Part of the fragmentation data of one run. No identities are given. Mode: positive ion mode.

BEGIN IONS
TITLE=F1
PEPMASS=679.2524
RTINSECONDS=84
160.064 6
337.109 73
338.126 8
359.729 8
361.100 14
365.073 8
365.132 100
365.997 10
366.123 17
366.151 11
END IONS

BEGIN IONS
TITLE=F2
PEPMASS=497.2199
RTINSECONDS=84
137.055 8
168.103 13
261.103 7
337.029 4
337.105 100
338.108 32
339.117 16
339.280 5
356.201 4
477.283 8
END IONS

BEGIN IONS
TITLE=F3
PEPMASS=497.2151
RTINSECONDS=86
183.097 8
184.104 5
337.046 15
337.107 100
337.969 6
338.099 16
338.813 3
339.108 16
378.194 5
412.875 3
END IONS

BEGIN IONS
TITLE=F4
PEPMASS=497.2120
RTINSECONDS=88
105.033 12
273.065 11
277.166 12
301.025 7
328.183 5
337.033 17
337.106 100
337.190 5
338.108 24
353.100 10
END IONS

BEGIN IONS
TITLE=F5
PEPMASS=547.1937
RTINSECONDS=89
114.961 3
233.071 23
235.137 2
285.062 5
337.060 7
337.105 100
338.114 15
END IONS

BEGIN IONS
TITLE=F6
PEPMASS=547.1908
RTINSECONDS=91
232.823 3
233.078 11
234.087 5
289.065 5
337.023 9
337.098 100
338.105 19
339.115 4
404.228 3
407.062 7
END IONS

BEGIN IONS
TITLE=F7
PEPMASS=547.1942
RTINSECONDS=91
233.074 13
233.126 7
307.060 6
328.025 5
337.104 100
338.106 25
339.064 4
339.131 3
396.124 8
410.040 5
END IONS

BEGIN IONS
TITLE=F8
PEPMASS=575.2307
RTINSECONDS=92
191.135 16
233.064 16
261.107 38
262.106 26
337.100 97
339.158 14
339.215 26
365.070 14
365.131 100
366.139 40
END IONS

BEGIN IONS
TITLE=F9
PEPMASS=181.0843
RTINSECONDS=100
181.081 100
END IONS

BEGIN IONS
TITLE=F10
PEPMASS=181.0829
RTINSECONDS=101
181.029 9
181.083 100
END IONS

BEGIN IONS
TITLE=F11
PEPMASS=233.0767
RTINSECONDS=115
233.039 17
233.079 100
END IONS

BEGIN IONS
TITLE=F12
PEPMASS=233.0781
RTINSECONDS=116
233.030 18
233.078 100
END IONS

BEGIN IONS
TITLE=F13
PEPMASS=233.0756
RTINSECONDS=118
136.950 9
233.077 100
END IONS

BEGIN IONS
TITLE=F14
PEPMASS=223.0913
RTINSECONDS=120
223.038 10
223.065 43
223.096 100
223.540 6
END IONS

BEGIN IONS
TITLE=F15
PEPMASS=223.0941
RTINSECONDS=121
181.087 7
223.092 100
END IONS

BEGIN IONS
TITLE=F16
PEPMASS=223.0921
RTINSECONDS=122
222.173 4
222.980 5
223.049 7
223.096 100
223.136 11
END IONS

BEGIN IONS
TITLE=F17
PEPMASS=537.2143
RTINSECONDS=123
225.112 11
257.067 6
261.088 7
326.169 7
330.164 5
337.102 100
338.105 31
338.298 5
339.065 6
339.116 13
END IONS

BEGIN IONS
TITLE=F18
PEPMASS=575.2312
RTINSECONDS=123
165.058 15
261.117 15
337.084 36
337.116 50
338.109 16
365.136 100
366.132 30
367.139 15
425.123 16
560.109 14
END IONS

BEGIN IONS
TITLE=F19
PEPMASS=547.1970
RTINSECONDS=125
166.071 9
233.082 28
336.991 5
337.103 100
338.030 6
338.104 14
339.112 14
341.256 5
345.176 7
401.266 8
END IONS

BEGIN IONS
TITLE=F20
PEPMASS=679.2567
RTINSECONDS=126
261.102 3
291.075 4
337.104 42
338.107 13
365.030 8
365.051 6
365.133 100
366.064 3
366.143 19
367.129 4
END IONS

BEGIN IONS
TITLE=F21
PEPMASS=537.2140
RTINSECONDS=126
167.101 10
224.108 8
254.083 9
303.048 7
303.084 19
337.031 13
337.060 9
337.105 100
339.114 13
384.094 8
END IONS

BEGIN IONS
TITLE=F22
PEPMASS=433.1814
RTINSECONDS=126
202.054 13
207.060 17
223.107 21
225.125 17
233.042 21
233.074 100
234.068 26
253.071 14
272.091 16
303.106 13
END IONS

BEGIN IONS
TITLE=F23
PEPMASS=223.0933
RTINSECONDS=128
223.043 13
223.096 100
223.499 4
END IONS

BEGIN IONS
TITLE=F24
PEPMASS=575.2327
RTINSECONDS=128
253.074 13
261.115 39
265.134 13
289.073 15
291.065 13
337.109 51
365.098 32
365.139 100
366.132 21
383.090 19
END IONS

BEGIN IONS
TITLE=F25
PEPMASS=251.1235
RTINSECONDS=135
131.066 7
157.047 12
165.063 10
209.122 7
236.059 12
251.126 100
END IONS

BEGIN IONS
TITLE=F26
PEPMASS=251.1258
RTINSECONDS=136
235.109 4
251.125 100
END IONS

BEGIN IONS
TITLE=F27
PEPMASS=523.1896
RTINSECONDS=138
127.113 5
177.062 5
209.080 16
303.052 6
323.143 5
335.171 5
337.047 12
337.107 100
338.077 11
503.204 5
END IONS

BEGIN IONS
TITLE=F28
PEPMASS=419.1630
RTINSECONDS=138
187.103 19
195.104 16
209.083 68
221.069 36
233.014 26
233.078 100
235.079 19
249.035 17
277.102 23
285.256 19
END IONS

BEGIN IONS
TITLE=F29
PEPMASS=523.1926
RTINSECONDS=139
209.072 10
239.083 9
266.995 9
336.173 9
337.043 20
337.105 100
338.070 14
338.109 51
413.902 11
521.294 10
END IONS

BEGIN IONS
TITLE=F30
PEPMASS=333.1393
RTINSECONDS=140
145.071 23
147.100 14
149.027 14
149.060 100
150.021 8
160.986 18
167.054 16
253.127 14
268.146 18
313.102 13
END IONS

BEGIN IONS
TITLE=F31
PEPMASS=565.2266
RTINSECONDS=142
167.067 19
219.041 10
237.091 11
251.066 11
251.122 100
252.107 13
303.095 10
337.098 16
338.047 11
338.106 12
END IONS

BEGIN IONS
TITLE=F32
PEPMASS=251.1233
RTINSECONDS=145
165.080 100
247.776 91
END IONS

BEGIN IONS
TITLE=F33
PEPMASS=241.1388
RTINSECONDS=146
95.091 22
141.088 13
159.107 10
173.055 12
182.840 4
241.137 100
END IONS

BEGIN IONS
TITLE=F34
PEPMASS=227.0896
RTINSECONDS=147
93.032 19
132.091 22
140.040 20
149.063 16
155.072 35
181.052 53
181.095 27
182.053 16
209.068 15
227.086 100
END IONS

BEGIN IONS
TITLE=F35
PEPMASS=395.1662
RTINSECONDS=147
194.085 2
207.089 2
209.031 2
209.075 47
210.079 7
211.088 2
219.070 2
234.068 2
393.135 3
393.209 100
END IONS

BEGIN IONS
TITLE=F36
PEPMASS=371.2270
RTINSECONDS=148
89.055 17
133.089 75
177.114 14
187.094 13
209.119 10
221.142 20
239.149 11
283.184 14
285.070 10
371.222 100
END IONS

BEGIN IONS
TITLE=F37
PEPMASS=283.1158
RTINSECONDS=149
105.031 14
105.041 12
128.151 9
163.156 11
247.126 13
248.238 13
263.134 13
266.151 10
281.142 18
283.119 100
END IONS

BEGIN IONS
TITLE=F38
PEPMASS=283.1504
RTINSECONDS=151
133.102 9
137.130 8
139.147 10
170.068 9
203.105 12
247.120 12
265.090 17
265.136 19
281.143 8
283.147 100
END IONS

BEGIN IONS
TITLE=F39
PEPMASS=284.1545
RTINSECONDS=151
112.090 37
123.086 27
163.155 28
179.105 37
181.154 34
199.171 40
247.137 43
265.144 65
268.046 30
284.152 100
END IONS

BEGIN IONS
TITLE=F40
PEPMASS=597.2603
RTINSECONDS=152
139.084 11
160.989 11
204.054 9
265.143 14
281.134 29
282.139 20
283.150 100
284.152 17
337.103 37
365.138 12
END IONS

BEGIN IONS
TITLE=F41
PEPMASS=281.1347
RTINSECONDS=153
97.099 8
153.133 8
175.066 9
178.073 14
205.196 8
218.109 8
262.129 13
265.140 12
279.129 10
281.136 100
END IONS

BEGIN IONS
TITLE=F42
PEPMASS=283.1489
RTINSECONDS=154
95.090 5
103.079 5
143.102 7
203.108 7
224.139 5
265.129 11
265.244 9
266.258 6
281.133 11
283.149 100
END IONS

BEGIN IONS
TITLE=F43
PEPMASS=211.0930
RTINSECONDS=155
95.085 36
99.049 17
105.037 17
109.061 15
149.021 31
149.062 100
149.926 18
150.064 26
167.067 22
175.103 20
END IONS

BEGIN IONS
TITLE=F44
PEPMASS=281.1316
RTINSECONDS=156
107.069 95
113.061 98
177.064 84
177.161 86
183.071 100
245.081 83
265.136 94
265.228 95
279.090 86
279.124 81
END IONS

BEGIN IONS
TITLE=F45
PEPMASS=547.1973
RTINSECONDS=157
233.052 6
233.078 30
297.112 5
307.103 7
337.050 11
337.106 100
338.114 20
339.104 5
339.128 6
426.162 4
END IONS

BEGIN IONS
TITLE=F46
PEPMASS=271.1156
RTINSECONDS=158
153.071 6
180.098 7
181.047 11
181.065 6
195.076 7
215.096 9
237.105 8
255.121 6
260.043 6
271.112 100
END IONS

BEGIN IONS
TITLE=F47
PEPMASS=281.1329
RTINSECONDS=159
149.130 24
151.070 16
181.159 17
214.088 14
223.238 19
247.214 14
249.090 18
264.103 20
265.263 14
281.136 100
END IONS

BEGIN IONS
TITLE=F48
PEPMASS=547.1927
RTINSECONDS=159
233.079 26
235.088 7
262.219 7
271.117 11
337.047 15
337.103 100
338.109 28
339.121 11
365.140 9
367.024 6
END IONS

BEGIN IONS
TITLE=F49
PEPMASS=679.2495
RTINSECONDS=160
245.026 6
297.079 6
337.097 56
338.117 14
339.102 5
365.131 100
366.141 30
367.139 7
367.209 6
381.150 7
END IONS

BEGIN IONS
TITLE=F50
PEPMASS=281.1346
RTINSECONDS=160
125.100 24
157.080 26
175.100 100
191.054 24
195.093 25
213.046 50
229.123 26
231.015 27
231.055 32
249.072 42
END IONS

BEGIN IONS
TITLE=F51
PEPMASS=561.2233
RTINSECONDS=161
167.058 22
181.062 21
231.053 34
257.092 26
337.102 86
385.133 24
387.087 30
387.130 100
388.127 30
389.151 39
END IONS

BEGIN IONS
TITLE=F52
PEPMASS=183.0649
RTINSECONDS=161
99.021 7
123.021 11
123.042 23
124.030 5
137.105 7
141.044 6
155.069 28
159.970 10
167.081 5
183.061 100
END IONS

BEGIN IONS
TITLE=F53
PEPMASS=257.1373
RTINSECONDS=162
99.048 12
101.015 12
139.112 12
147.121 14
149.103 11
179.111 12
187.170 11
196.997 11
217.045 10
257.134 100
END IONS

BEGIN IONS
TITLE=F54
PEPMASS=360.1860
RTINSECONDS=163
109.057 22
163.077 100
164.072 46
167.067 24
181.056 26
183.093 22
234.228 20
237.113 22
255.125 37
261.147 31
END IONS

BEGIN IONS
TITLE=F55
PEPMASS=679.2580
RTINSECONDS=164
167.060 5
187.080 4
249.113 15
337.107 60
338.113 12
364.971 5
365.134 100
366.128 20
495.131 7
639.186 4
END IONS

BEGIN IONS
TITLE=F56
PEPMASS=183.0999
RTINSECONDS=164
155.106 6
156.063 12
167.104 9
183.096 100
END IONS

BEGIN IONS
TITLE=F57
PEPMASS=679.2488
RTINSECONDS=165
151.047 4
163.075 3
249.093 6
337.034 5
337.100 39
338.102 11
365.137 100
366.135 24
367.148 5
367.177 7
END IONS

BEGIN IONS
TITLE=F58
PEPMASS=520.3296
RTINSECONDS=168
181.051 22
189.094 25
219.094 54
265.159 25
267.131 34
308.128 23
337.102 32
503.273 25
503.309 48
520.324 100
END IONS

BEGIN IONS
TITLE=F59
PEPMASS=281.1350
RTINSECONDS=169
95.082 12
109.051 14
149.994 13
183.104 15
195.108 11
225.112 17
265.128 12
265.148 23
265.254 15
281.133 100
END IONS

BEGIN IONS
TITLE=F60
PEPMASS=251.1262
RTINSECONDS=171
121.067 11
159.813 10
194.074 12
224.101 13
235.134 6
251.123 100
END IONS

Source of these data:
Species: Homo sapiens
Instrument: maXis
Clinical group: deceased
Treatment: decomposition of donor body outdoors
Method: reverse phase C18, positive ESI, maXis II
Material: skin swab
Extract: 80% methanol
Title: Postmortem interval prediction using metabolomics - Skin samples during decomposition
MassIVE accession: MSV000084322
